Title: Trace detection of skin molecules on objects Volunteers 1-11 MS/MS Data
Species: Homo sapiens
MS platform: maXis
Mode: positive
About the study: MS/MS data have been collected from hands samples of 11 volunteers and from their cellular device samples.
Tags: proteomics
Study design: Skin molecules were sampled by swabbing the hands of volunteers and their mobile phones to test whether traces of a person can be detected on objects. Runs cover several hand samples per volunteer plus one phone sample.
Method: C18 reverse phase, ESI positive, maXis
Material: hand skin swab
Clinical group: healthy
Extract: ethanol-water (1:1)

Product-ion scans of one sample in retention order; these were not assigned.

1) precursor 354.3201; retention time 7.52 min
95.011(43) | 118.082(50) | 125.100(50) | 276.852(39) | 323.758(41) |
331.300(100) | 332.318(44) | 339.355(39) | 344.780(43) | 354.321(47)

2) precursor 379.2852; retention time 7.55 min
224.146(60) | 249.224(71) | 250.089(100) | 254.260(60) | 267.858(68) |
339.186(74) | 350.334(63) | 377.209(82) | 377.313(76) | 379.285(61)

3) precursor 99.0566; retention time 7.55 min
85.047(5) | 89.062(20) | 97.033(54) | 99.055(100)

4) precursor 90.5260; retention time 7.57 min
79.014(33) | 80.035(22) | 88.025(100)

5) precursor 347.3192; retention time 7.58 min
85.105(74) | 95.084(65) | 107.077(56) | 121.088(97) | 133.096(64) |
151.099(76) | 282.948(57) | 304.695(100) | 307.192(61) | 326.211(65)

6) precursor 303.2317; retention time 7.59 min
100.118(27) | 107.072(100) | 184.887(25) | 199.939(25) | 201.107(25) |
275.127(26) | 280.181(29) | 290.197(31) | 294.201(25) | 303.234(54)

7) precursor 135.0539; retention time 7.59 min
115.595(46) | 135.053(100)

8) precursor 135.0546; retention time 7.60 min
95.047(17) | 115.965(16) | 117.961(13) | 135.054(100)

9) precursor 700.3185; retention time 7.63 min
133.096(9) | 319.260(9) | 378.302(9) | 419.815(10) | 498.918(9) |
576.856(9) | 659.283(100) | 660.287(49) | 661.281(19) | 698.177(16)

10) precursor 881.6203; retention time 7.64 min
161.027(17) | 250.191(21) | 257.090(20) | 313.223(16) | 411.204(16) |
566.735(15) | 682.023(13) | 862.261(29) | 879.365(17) | 881.617(100)

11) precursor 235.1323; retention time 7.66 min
179.104(36) | 191.874(18) | 192.114(28) | 217.194(39) | 235.129(100)

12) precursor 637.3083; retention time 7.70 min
89.058(22) | 337.025(45) | 364.236(14) | 393.089(18) | 401.889(13) |
469.119(14) | 525.189(17) | 581.243(48) | 582.246(28) | 637.305(100)

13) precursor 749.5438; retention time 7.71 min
189.110(52) | 226.965(59) | 241.137(58) | 316.180(58) | 575.310(50) |
633.374(55) | 637.304(100) | 734.409(58) | 746.782(50) | 747.302(69)

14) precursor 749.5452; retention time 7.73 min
200.957(6) | 408.332(6) | 408.364(7) | 649.714(6) | 732.750(6) |
741.806(6) | 745.513(9) | 746.286(8) | 746.500(8) | 749.536(100)

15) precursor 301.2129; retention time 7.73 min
129.122(42) | 189.181(37) | 197.021(39) | 201.175(38) | 240.254(32) |
258.251(68) | 270.073(32) | 277.275(32) | 299.199(41) | 301.217(100)

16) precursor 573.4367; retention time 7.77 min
270.240(7) | 301.208(8) | 437.226(8) | 445.179(8) | 540.358(7) |
541.348(8) | 570.630(8) | 570.845(8) | 571.362(12) | 573.429(100)

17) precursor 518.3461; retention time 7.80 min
123.041(24) | 235.887(24) | 243.151(20) | 298.175(22) | 301.216(19) |
396.223(21) | 515.392(53) | 515.864(21) | 516.394(52) | 518.343(100)

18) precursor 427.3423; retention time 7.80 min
109.101(8) | 161.025(11) | 292.923(9) | 316.300(7) | 327.285(8) |
396.814(8) | 403.857(8) | 425.284(16) | 425.334(8) | 427.342(100)

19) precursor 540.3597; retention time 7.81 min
123.114(16) | 158.975(15) | 224.911(12) | 351.135(12) | 411.321(13) |
443.327(13) | 505.263(15) | 537.420(15) | 538.373(13) | 540.355(100)

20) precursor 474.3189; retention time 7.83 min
250.189(13) | 282.274(16) | 336.930(14) | 349.194(10) | 361.328(13) |
367.008(11) | 406.326(44) | 471.364(42) | 472.366(19) | 474.315(100)

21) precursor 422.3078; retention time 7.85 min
182.982(49) | 295.239(100) | 313.230(56) | 327.227(81) | 373.825(56) |
376.313(68) | 380.385(54) | 405.926(40)

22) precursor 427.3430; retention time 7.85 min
221.222(13) | 311.298(15) | 317.284(12) | 320.299(13) | 346.792(19) |
381.171(14) | 425.280(21) | 425.290(23) | 425.363(13) | 427.342(100)

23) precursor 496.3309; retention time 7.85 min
133.080(12) | 199.123(16) | 240.911(12) | 283.168(13) | 373.210(13) |
430.308(13) | 463.257(13) | 485.341(15) | 494.312(13) | 496.328(100)

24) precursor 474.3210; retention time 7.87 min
89.058(19) | 351.195(25) | 361.326(27) | 397.333(34) | 406.327(100) |
407.328(34) | 409.327(19) | 471.364(61) | 472.333(25) | 472.372(55)

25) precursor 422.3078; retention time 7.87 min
90.972(77) | 123.097(88) | 148.120(93) | 188.017(93) | 210.130(70) |
226.956(88) | 339.230(68) | 373.314(60) | 380.407(100) | 398.241(84)

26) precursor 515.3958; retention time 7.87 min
171.112(14) | 177.116(16) | 226.950(15) | 254.219(17) | 311.715(14) |
321.211(16) | 359.276(14) | 512.293(15) | 513.333(18) | 515.388(100)

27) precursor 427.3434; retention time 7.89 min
122.110(15) | 177.116(13) | 226.956(24) | 275.282(11) | 319.311(11) |
328.232(15) | 336.338(15) | 381.400(21) | 425.292(12) | 427.339(100)

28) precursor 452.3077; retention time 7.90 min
177.116(15) | 199.095(16) | 261.182(15) | 349.185(12) | 358.304(14) |
429.220(12) | 449.550(15) | 450.128(11) | 450.736(14) | 452.304(100)

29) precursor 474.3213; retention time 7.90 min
138.131(19) | 360.323(24) | 397.323(27) | 399.870(18) | 406.328(100) |
406.391(19) | 407.343(19) | 471.357(39) | 472.374(25) | 474.321(35)

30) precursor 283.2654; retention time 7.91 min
97.077(40) | 97.120(50) | 101.103(47) | 115.078(50) | 149.134(100) |
167.145(41) | 198.036(39) | 199.168(43) | 222.766(40) | 242.160(48)

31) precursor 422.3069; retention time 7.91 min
111.054(22) | 220.930(51) | 313.203(17) | 349.326(17) | 380.391(27) |
384.194(20) | 420.346(22) | 420.394(25) | 420.725(28) | 422.306(100)

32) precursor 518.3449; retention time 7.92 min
315.230(31) | 351.307(26) | 381.362(26) | 395.229(31) | 441.351(35) |
463.266(26) | 515.352(33) | 515.854(28) | 516.350(68) | 518.343(100)

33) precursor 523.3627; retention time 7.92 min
162.911(19) | 184.889(37) | 209.076(18) | 313.273(18) | 328.813(21) |
356.034(18) | 361.346(20) | 441.386(23) | 521.386(35) | 523.361(100)

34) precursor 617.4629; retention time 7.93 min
264.080(12) | 343.231(10) | 387.241(11) | 399.250(10) | 406.329(21) |
408.346(10) | 414.859(10) | 474.805(12) | 615.443(20) | 617.461(100)

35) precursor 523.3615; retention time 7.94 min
221.145(26) | 326.207(25) | 328.236(24) | 394.310(27) | 437.217(22) |
464.354(24) | 473.696(26) | 482.450(25) | 521.329(30) | 523.368(100)

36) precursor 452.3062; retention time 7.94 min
135.130(46) | 195.136(41) | 198.787(38) | 200.955(40) | 286.172(45) |
315.223(39) | 386.267(43) | 419.950(40) | 426.772(40) | 452.312(100)

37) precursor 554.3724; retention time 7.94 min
130.030(28) | 247.162(30) | 285.869(28) | 333.111(26) | 351.251(27) |
377.302(25) | 406.331(26) | 518.329(57) | 518.850(28) | 554.369(100)

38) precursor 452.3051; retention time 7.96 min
81.033(22) | 97.102(27) | 133.082(19) | 188.102(20) | 269.287(23) |
387.265(20) | 450.222(18) | 450.322(28) | 450.332(32) | 452.309(100)

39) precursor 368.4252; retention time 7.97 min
95.082(11) | 96.086(15) | 128.069(11) | 147.111(11) | 222.909(10) |
301.212(13) | 309.284(10) | 350.350(13) | 366.418(13) | 368.426(100)

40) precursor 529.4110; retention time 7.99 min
227.140(10) | 249.118(10) | 338.356(11) | 365.281(10) | 470.409(9) |
514.606(9) | 520.379(10) | 526.385(11) | 527.396(11) | 529.410(100)

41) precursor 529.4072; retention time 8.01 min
107.087(9) | 119.081(9) | 121.106(8) | 171.110(8) | 448.531(9) |
482.131(10) | 512.892(8) | 517.330(9) | 527.398(27) | 529.405(100)

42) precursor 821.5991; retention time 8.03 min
90.975(9) | 337.931(10) | 357.947(10) | 480.839(12) | 750.543(10) |
789.011(10) | 817.510(10) | 819.551(28) | 819.894(11) | 821.594(100)

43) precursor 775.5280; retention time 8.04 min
301.032(20) | 485.311(21) | 501.372(21) | 705.507(39) | 711.713(22) |
728.503(19) | 742.153(20) | 772.418(22) | 773.142(19) | 775.518(100)

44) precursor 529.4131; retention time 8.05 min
158.965(2) | 241.204(3) | 317.061(2) | 406.331(3) | 407.341(2) |
459.199(2) | 471.296(2) | 527.391(10) | 527.449(4) | 529.407(100)

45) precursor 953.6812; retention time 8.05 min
215.164(11) | 465.209(10) | 494.745(11) | 706.210(11) | 728.550(10) |
773.545(10) | 868.446(11) | 901.196(11) | 908.093(11) | 953.673(100)

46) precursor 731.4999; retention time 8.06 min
90.975(18) | 153.134(17) | 158.962(16) | 360.325(37) | 365.033(18) |
661.480(17) | 728.443(22) | 728.491(25) | 728.545(19) | 731.499(100)

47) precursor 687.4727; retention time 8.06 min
226.953(30) | 406.371(26) | 617.440(27) | 643.044(22) | 643.776(21) |
665.791(25) | 683.744(22) | 684.430(28) | 685.768(23) | 687.470(100)

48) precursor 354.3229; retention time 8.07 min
111.066(41) | 137.144(37) | 143.090(32) | 147.098(26) | 199.025(28) |
235.243(25) | 296.319(26) | 331.305(100) | 332.307(30) | 352.326(23)

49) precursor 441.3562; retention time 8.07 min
161.101(7) | 166.091(12) | 176.141(5) | 227.817(5) | 310.310(6) |
371.214(6) | 376.328(6) | 427.971(5) | 439.326(6) | 441.351(100)

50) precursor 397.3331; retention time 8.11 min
99.044(17) | 109.096(19) | 143.114(19) | 158.990(19) | 211.134(14) |
264.865(18) | 329.248(16) | 392.010(12) | 395.174(16) | 397.330(100)

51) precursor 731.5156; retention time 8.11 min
89.058(50) | 107.965(44) | 226.951(100) | 406.346(42) | 489.802(42) |
632.851(45) | 638.769(40) | 661.471(72) | 707.399(47) | 729.441(41)

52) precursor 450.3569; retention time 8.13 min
174.093(15) | 293.880(20) | 303.071(26) | 346.881(16) | 354.715(22) |
404.313(30) | 404.857(15) | 411.265(20) | 429.372(16) | 450.352(100)

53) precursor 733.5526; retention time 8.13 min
360.322(18) | 406.323(22) | 483.857(14) | 587.317(14) | 636.761(15) |
700.453(25) | 700.967(29) | 730.431(16) | 731.497(100) | 733.548(75)

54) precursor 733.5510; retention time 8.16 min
157.102(15) | 287.978(14) | 406.334(20) | 406.412(15) | 659.756(14) |
700.494(16) | 714.119(15) | 730.975(25) | 731.523(44) | 733.544(100)

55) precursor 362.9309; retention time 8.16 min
149.022(33) | 158.970(44) | 173.074(26) | 226.951(100) | 265.141(5) |
296.868(21) | 318.860(22) | 361.148(42) | 361.206(26) | 361.325(59)

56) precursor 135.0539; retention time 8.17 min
115.959(14) | 121.781(17) | 135.054(100)

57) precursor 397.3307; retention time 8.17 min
191.926(6) | 192.062(6) | 267.127(5) | 269.867(4) | 294.071(6) |
315.223(4) | 350.349(5) | 381.315(5) | 395.329(5) | 397.327(100)

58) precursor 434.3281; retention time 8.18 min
180.980(28) | 195.122(27) | 228.957(31) | 320.058(25) | 376.140(25) |
377.310(22) | 388.302(22) | 389.357(23) | 432.250(36) | 434.325(100)

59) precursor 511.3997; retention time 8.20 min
135.114(19) | 222.912(16) | 226.953(20) | 393.347(17) | 401.096(16) |
435.377(16) | 451.349(17) | 509.324(26) | 509.656(16) | 511.397(100)

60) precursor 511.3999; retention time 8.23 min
177.167(21) | 178.153(15) | 181.112(21) | 264.927(14) | 372.957(16) |
379.934(13) | 451.108(14) | 464.791(13) | 508.819(15) | 511.398(100)

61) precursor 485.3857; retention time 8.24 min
90.975(24) | 214.148(20) | 226.950(21) | 248.057(26) | 272.199(22) |
350.904(19) | 465.292(20) | 482.821(19) | 483.366(35) | 485.383(100)

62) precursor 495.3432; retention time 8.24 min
226.950(43) | 237.111(21) | 274.145(20) | 358.304(21) | 362.942(22) |
381.311(19) | 385.216(19) | 492.783(19) | 493.338(24) | 495.339(100)

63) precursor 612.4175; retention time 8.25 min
226.953(29) | 241.229(27) | 311.299(24) | 407.197(24) | 420.353(28) |
465.370(23) | 601.427(23) | 609.894(26) | 610.263(26) | 612.412(100)

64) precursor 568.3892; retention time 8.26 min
158.959(25) | 226.951(44) | 229.086(24) | 238.264(27) | 254.111(25) |
530.544(27) | 538.319(32) | 557.904(27) | 566.021(25) | 568.391(100)

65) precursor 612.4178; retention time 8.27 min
133.089(31) | 261.915(28) | 289.150(51) | 409.766(31) | 447.234(35) |
456.841(28) | 601.095(36) | 601.919(30) | 610.754(33) | 612.415(100)

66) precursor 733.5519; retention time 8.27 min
106.953(8) | 226.950(10) | 282.981(7) | 321.318(10) | 406.325(16) |
699.488(7) | 729.496(8) | 730.479(14) | 730.978(12) | 733.542(100)

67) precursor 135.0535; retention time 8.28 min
107.056(26) | 115.965(44) | 132.102(12) | 135.055(100)

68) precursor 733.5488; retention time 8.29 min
226.953(11) | 362.932(9) | 406.330(11) | 692.493(9) | 721.113(10) |
730.468(30) | 730.976(14) | 731.462(17) | 731.502(12) | 733.543(100)

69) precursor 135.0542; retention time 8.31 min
96.906(9) | 115.967(11) | 135.054(100)

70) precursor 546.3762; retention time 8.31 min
91.068(15) | 158.969(18) | 200.957(15) | 479.361(17) | 501.469(18) |
504.350(20) | 543.422(26) | 544.362(20) | 544.477(17) | 546.373(100)

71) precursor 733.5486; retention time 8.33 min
226.957(17) | 329.249(19) | 360.318(23) | 404.336(16) | 533.976(19) |
583.303(20) | 723.475(16) | 730.474(34) | 730.524(17) | 733.544(100)

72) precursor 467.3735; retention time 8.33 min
135.062(26) | 165.052(20) | 226.947(25) | 380.386(22) | 389.784(22) |
397.221(21) | 419.342(24) | 422.267(22) | 465.656(21) | 467.369(100)

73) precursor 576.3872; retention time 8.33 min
89.056(53) | 213.109(52) | 250.173(53) | 329.696(53) | 358.278(66) |
561.619(65) | 565.396(64) | 573.369(56) | 574.384(100) | 574.884(88)

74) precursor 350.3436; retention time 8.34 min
109.103(26) | 133.907(18) | 149.131(25) | 230.801(31) | 249.214(20) |
304.315(19) | 311.125(23) | 314.266(18) | 321.312(24) | 350.341(100)

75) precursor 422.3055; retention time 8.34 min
90.976(38) | 171.138(40) | 206.150(32) | 217.135(42) | 250.220(35) |
271.146(31) | 319.292(41) | 351.336(34) | 420.347(47) | 422.299(100)

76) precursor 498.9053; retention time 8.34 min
94.069(46) | 133.068(50) | 158.966(69) | 226.952(100) | 227.949(40) |
283.767(46) | 430.922(38) | 489.437(38) | 496.378(42) | 497.008(40)

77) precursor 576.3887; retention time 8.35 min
129.091(19) | 163.101(18) | 189.118(17) | 195.125(17) | 340.976(17) |
556.706(22) | 566.916(17) | 574.424(17) | 574.882(23) | 576.387(100)

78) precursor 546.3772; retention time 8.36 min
175.153(55) | 226.878(44) | 226.947(39) | 339.311(85) | 359.273(49) |
478.865(46) | 510.853(62) | 543.385(56) | 543.713(47) | 546.373(100)

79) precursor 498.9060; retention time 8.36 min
224.941(20) | 226.950(100) | 242.237(25) | 318.803(20) | 362.928(33) |
364.938(22) | 432.345(23) | 466.817(30) | 495.839(24) | 497.359(32)

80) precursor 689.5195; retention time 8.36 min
286.175(14) | 346.811(14) | 402.855(16) | 656.673(18) | 669.917(14) |
685.769(18) | 686.432(15) | 686.770(16) | 686.957(18) | 689.517(100)

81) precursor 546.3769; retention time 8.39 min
210.110(25) | 235.130(23) | 291.180(21) | 295.150(25) | 478.183(24) |
510.841(27) | 511.353(21) | 536.388(18) | 543.388(25) | 546.380(100)

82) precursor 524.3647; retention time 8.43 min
184.881(5) | 237.203(7) | 272.192(5) | 352.889(5) | 368.011(5) |
384.904(5) | 457.837(6) | 521.895(6) | 522.275(5) | 524.362(100)

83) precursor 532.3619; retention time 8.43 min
135.116(13) | 152.114(12) | 162.031(12) | 251.130(13) | 263.302(12) |
366.901(14) | 466.817(12) | 529.537(14) | 530.369(18) | 532.359(100)

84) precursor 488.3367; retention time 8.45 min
89.058(83) | 227.226(66) | 249.164(76) | 273.200(88) | 281.137(72) |
287.202(90) | 420.871(81) | 456.348(67) | 485.300(100) | 486.350(90)

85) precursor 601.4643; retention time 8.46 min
122.925(21) | 263.120(22) | 360.336(17) | 393.394(16) | 495.852(22) |
598.400(48) | 598.899(100) | 599.222(17) | 599.400(26) | 601.464(86)

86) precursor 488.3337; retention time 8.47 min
125.062(20) | 229.146(31) | 281.998(24) | 287.185(21) | 331.299(25) |
343.227(32) | 373.268(27) | 451.285(22) | 453.489(27) | 488.327(100)

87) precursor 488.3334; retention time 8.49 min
147.004(28) | 165.933(27) | 234.119(32) | 312.879(33) | 406.339(38) |
421.190(42) | 477.344(35) | 485.355(38) | 486.398(36) | 488.330(100)

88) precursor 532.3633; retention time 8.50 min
131.071(22) | 158.962(26) | 209.197(24) | 225.162(22) | 254.143(20) |
304.916(26) | 355.329(25) | 464.302(29) | 496.304(24) | 532.360(100)

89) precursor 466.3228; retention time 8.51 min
186.075(62) | 228.190(72) | 323.218(79) | 325.263(100) | 329.686(85) |
434.743(75) | 440.188(68) | 464.230(87) | 464.345(66) | 466.321(98)

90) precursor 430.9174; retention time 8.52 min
90.977(23) | 156.978(20) | 158.967(26) | 159.969(23) | 224.974(20) |
226.810(23) | 226.951(100) | 227.956(47) | 429.290(20) | 429.393(20)

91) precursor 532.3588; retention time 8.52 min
90.975(19) | 195.100(16) | 200.949(16) | 254.143(28) | 290.844(20) |
494.396(16) | 518.750(18) | 529.384(20) | 530.852(20) | 532.354(100)

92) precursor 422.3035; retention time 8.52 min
216.922(70) | 218.909(87) | 227.958(100) | 265.219(93) | 280.151(84) |
348.331(66) | 376.328(75) | 380.170(61) | 400.236(66) | 419.270(71)

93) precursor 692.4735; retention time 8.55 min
308.287(16) | 351.157(18) | 360.329(17) | 389.271(16) | 406.351(15) |
421.900(17) | 669.435(16) | 689.521(100) | 690.520(73) | 692.468(57)

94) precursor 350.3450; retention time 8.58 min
109.103(43) | 123.115(43) | 139.145(35) | 151.113(34) | 157.180(38) |
216.942(31) | 257.219(31) | 297.897(26) | 333.318(20) | 350.344(100)

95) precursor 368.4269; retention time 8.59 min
301.201(9) | 318.196(4) | 321.893(2) | 328.398(7) | 329.228(6) |
340.914(7) | 368.425(100)

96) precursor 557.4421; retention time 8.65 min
130.039(7) | 444.375(6) | 513.438(7) | 552.851(6) | 553.883(13) |
554.391(14) | 554.522(7) | 554.719(8) | 555.426(12) | 557.437(100)

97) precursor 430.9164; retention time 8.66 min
158.964(49) | 226.953(100) | 227.962(21) | 228.963(17) | 261.154(23) |
311.291(27) | 338.355(20) | 362.926(44) | 429.253(17) | 429.331(22)

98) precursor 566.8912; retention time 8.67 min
90.978(61) | 143.131(33) | 158.965(100) | 226.954(69) | 227.962(37) |
262.254(40) | 395.045(41) | 430.913(44) | 431.911(33) | 498.909(50)

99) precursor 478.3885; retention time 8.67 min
275.124(25) | 339.765(25) | 347.189(26) | 361.335(21) | 386.307(32) |
394.251(21) | 413.257(26) | 456.442(26) | 463.283(32) | 478.391(100)

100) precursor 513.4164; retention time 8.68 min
90.972(7) | 158.962(7) | 226.956(8) | 250.185(7) | 264.937(6) |
379.914(8) | 431.363(8) | 486.284(6) | 510.839(9) | 513.414(100)
